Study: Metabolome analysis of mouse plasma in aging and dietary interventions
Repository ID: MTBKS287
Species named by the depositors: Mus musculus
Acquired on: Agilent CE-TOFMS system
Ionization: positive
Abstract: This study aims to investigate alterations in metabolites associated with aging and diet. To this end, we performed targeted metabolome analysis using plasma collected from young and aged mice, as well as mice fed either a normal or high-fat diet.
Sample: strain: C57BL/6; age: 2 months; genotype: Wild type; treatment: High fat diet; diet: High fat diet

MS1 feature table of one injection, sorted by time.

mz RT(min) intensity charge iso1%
68.998 0.56 5.5e3 - -
107.072 0.56 3.9e3 1 16
83.149 0.56 2.5e3 - -
64.019 0.57 2.7e3 - -
67.026 0.62 3.1e3 - -
66.253 0.63 7.7e3 - -
97.171 0.66 5.1e3 - -
55.037 0.67 1.0e4 - -
66.691 0.67 4.0e3 - -
101.009 0.67 2.5e3 - -
67.380 0.67 2.4e3 - -
164.991 0.69 3.4e3 - -
66.936 0.69 3.3e3 - -
165.020 0.69 2.8e3 - -
64.021 0.69 2.4e3 - -
85.026 0.70 5.1e3 - -
203.078 0.70 2.3e3 - -
355.287 0.72 5.6e3 - -
311.254 0.72 4.7e3 - -
83.149 0.72 2.5e3 - -
65.724 0.73 1.4e4 - -
66.230 0.73 7.9e3 - -
116.997 0.73 4.0e3 - -
68.024 0.74 4.0e3 - -
487.357 0.75 3.1e3 - -
66.323 0.77 6.7e3 - -
67.137 0.77 4.2e3 - -
68.020 0.77 4.0e3 - -
182.038 0.78 2.5e3 - -
66.024 0.79 8.6e3 - -
67.370 0.80 2.4e3 - -
355.280 0.82 6.2e3 - -
487.366 0.82 2.9e3 - -
183.210 0.83 2.3e3 - -
69.000 0.88 5.2e3 - -
413.323 0.89 3.6e3 - -
66.888 0.89 3.4e3 - -
64.022 0.90 2.3e3 - -
107.069 0.92 3.5e3 - -
68.020 0.93 4.0e3 - -
51.106 0.93 2.5e3 - -
117.010 0.93 2.4e3 - -
125.039 0.96 2.6e3 - -
116.997 0.97 4.3e3 - -
67.021 0.97 3.0e3 - -
64.017 0.97 2.7e3 - -
182.038 0.98 2.7e3 - -
67.285 0.99 2.7e3 - -
66.719 1.00 3.9e3 - -
85.026 1.03 5.3e3 - -
182.032 1.04 2.8e3 - -
385.290 1.04 2.8e3 1 32
97.211 1.04 2.4e3 - -
65.846 1.09 1.1e4 - -
164.990 1.10 3.2e3 - -
101.013 1.10 2.8e3 - -
165.020 1.10 2.5e3 - -
425.219 1.12 6.9e3 - -
87.080 1.13 2.6e3 - -
66.160 1.15 1.2e4 - -
413.330 1.15 2.9e3 - -
66.648 1.17 4.4e3 - -
68.021 1.18 4.0e3 - -
107.072 1.18 3.5e3 - -
83.149 1.18 2.5e3 - -
355.287 1.19 5.4e3 - -
65.771 1.20 1.3e4 - -
51.106 1.20 2.3e3 - -
66.253 1.22 7.5e3 - -
129.033 1.23 1.0e4 - -
55.037 1.24 1.0e4 - -
67.238 1.24 2.7e3 - -
67.337 1.24 2.5e3 - -
297.239 1.25 2.4e3 - -
311.260 1.26 4.0e3 - -
65.686 1.29 1.5e4 - -
67.332 1.29 2.6e3 - -
87.077 1.30 2.3e3 - -
297.244 1.33 2.8e3 - -
66.352 1.34 6.1e3 - -
93.054 1.34 5.6e3 - -
164.991 1.34 3.4e3 - -
162.995 1.34 3.3e3 - -
165.020 1.34 3.0e3 - -
129.029 1.36 1.1e4 - -
66.160 1.38 1.3e4 - -
65.790 1.38 1.2e4 - -
65.869 1.38 1.1e4 - -
64.018 1.38 2.7e3 - -
192.994 1.38 2.5e3 - -
65.700 1.39 1.5e4 - -
68.023 1.39 3.7e3 - -
66.879 1.39 3.5e3 - -
66.714 1.40 3.9e3 - -
66.822 1.40 3.6e3 - -
129.032 1.42 1.1e4 - -
66.502 1.42 4.9e3 - -
101.013 1.42 2.4e3 - -
107.072 1.43 3.4e3 - -
117.010 1.43 2.8e3 - -
487.365 1.43 2.7e3 - -
107.069 1.44 3.5e3 - -
165.002 1.44 3.2e3 - -
129.029 1.46 1.1e4 - -
311.254 1.46 4.5e3 - -
385.297 1.47 2.5e3 - -
65.968 1.49 8.8e3 - -
66.700 1.49 4.1e3 - -
66.587 1.50 4.7e3 - -
87.079 1.50 2.6e3 - -
297.245 1.50 2.4e3 - -
101.009 1.53 2.5e3 - -
64.018 1.55 2.5e3 - -
66.742 1.56 3.9e3 - -
644.011 1.56 2.3e3 - -
97.211 1.57 3.1e3 - -
116.986 1.60 4.3e3 - -
385.290 1.60 2.6e3 - -
203.078 1.60 2.5e3 - -
137.032 1.60 2.3e3 - -
182.032 1.62 3.0e3 - -
107.072 1.63 3.4e3 - -
66.870 1.65 3.4e3 - -
487.358 1.65 2.9e3 - -
67.389 1.66 2.5e3 - -
65.996 1.67 8.5e3 - -
55.037 1.68 1.0e4 - -
311.260 1.68 4.4e3 - -
164.991 1.68 3.4e3 - -
162.995 1.68 3.4e3 - -
165.021 1.68 2.9e3 - -
355.281 1.69 5.7e3 - -
182.037 1.69 2.5e3 - -
129.033 1.72 1.1e4 - -
65.874 1.72 1.1e4 - -
183.215 1.73 2.3e3 - -
66.160 1.74 1.3e4 - -
66.747 1.74 3.8e3 - -
93.054 1.75 5.5e3 - -
197.229 1.76 2.3e3 - -
101.013 1.77 2.9e3 - -
66.983 1.78 3.1e3 - -
67.238 1.80 2.8e3 - -
66.343 1.84 6.2e3 - -
65.897 1.85 1.0e4 - -
182.038 1.85 2.5e3 - -
68.020 1.86 4.0e3 - -
297.238 1.87 2.7e3 - -
65.939 1.88 9.4e3 - -
385.290 1.89 2.3e3 - -
66.028 1.94 8.7e3 - -
116.997 1.94 4.1e3 - -
311.254 1.95 4.2e3 - -
183.215 1.96 2.3e3 - -
67.238 1.97 2.7e3 - -
67.370 1.97 2.4e3 - -
67.507 1.97 2.3e3 - -
66.160 1.99 1.2e4 - -
65.995 1.99 8.8e3 - -
135.024 1.99 3.2e3 - -
487.365 1.99 2.8e3 - -
83.149 2.00 2.6e3 - -
355.280 2.02 6.2e3 - -
152.052 2.02 3.0e3 - -
267.228 2.03 2.4e3 - -
97.211 2.03 2.3e3 - -
203.078 2.05 2.7e3 - -
68.072 2.05 2.4e3 - -
66.488 2.06 5.2e3 - -
311.260 2.06 4.0e3 - -
55.037 2.09 9.8e3 - -
182.033 2.09 2.8e3 - -
251.073 2.12 3.0e3 - -
87.080 2.12 2.6e3 - -
51.106 2.12 2.4e3 - -
93.088 2.13 4.7e3 - -
66.323 2.14 6.6e3 - -
83.149 2.14 2.7e3 - -
137.032 2.14 2.6e3 - -
164.991 2.15 3.2e3 - -
66.997 2.15 3.1e3 - -
64.019 2.15 2.4e3 - -
101.010 2.16 3.1e3 - -
65.878 2.18 1.0e4 - -
385.297 2.22 2.3e3 - -
182.037 2.23 2.4e3 - -
68.016 2.24 4.1e3 - -
165.021 2.26 2.7e3 - -
68.071 2.26 2.6e3 - -
66.230 2.27 8.1e3 - -
93.092 2.27 5.0e3 - -
183.211 2.32 2.3e3 - -
385.290 2.33 2.7e3 - -
117.010 2.33 2.5e3 - -
67.025 2.34 3.2e3 - -
297.245 2.34 2.8e3 - -
66.024 2.35 8.7e3 - -
116.986 2.35 3.8e3 - -
101.013 2.36 2.6e3 - -
66.427 2.37 5.7e3 - -
